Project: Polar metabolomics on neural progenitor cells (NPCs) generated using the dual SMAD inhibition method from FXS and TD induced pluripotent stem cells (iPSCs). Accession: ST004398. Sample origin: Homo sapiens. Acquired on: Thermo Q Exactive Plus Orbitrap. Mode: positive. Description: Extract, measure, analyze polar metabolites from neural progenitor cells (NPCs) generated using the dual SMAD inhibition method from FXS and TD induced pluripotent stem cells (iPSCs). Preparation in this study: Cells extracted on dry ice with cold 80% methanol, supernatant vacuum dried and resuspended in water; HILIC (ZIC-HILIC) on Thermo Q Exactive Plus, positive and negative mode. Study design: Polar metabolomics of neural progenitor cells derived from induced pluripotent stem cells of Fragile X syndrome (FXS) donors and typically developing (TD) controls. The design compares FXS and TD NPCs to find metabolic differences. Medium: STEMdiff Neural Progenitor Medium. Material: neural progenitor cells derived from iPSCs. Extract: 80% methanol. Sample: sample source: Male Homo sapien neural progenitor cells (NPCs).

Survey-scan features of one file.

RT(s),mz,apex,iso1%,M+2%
375,128.954,5.4e5,-,-
375,187.108,4.7e5,14,-
375,339.264,1.7e5,-,-
375,145.134,8.5e4,-,-
375,177.113,6.5e4,-,-
375,168.069,6.4e4,-,-
375,200.201,6.1e4,-,-
375,226.123,5.1e4,-,-
377,194.048,5.2e5,-,-
377,163.112,4.1e5,-,-
377,284.197,2.0e5,-,-
377,198.124,9.4e4,-,-
377,159.157,8.8e4,-,-
377,217.068,8.4e4,-,-
377,238.180,8.1e4,-,-
377,82.014,6.8e4,-,-
377,160.133,6.4e4,-,-
377,135.081,5.0e4,-,-
377,158.027,4.6e4,-,-
377,270.218,4.6e4,-,-
377,197.154,4.5e4,-,-
377,260.053,4.1e4,-,-
378,139.018,2.5e5,-,-
378,125.038,1.5e5,-,-
378,89.071,1.4e5,-,-
378,165.068,8.6e4,-,-
378,198.112,6.5e4,-,-
378,168.113,6.1e4,-,-
378,126.092,5.9e4,-,-
378,174.113,5.9e4,-,-
378,120.056,5.2e4,-,-
378,238.074,4.8e4,-,-
378,156.066,4.5e4,-,-
378,184.108,4.2e4,-,-
380,76.040,3.2e5,-,-
380,129.102,3.2e5,-,-
380,120.066,2.8e5,-,-
380,126.055,1.9e5,-,-
380,100.040,1.5e5,-,-
380,147.076,1.3e5,-,-
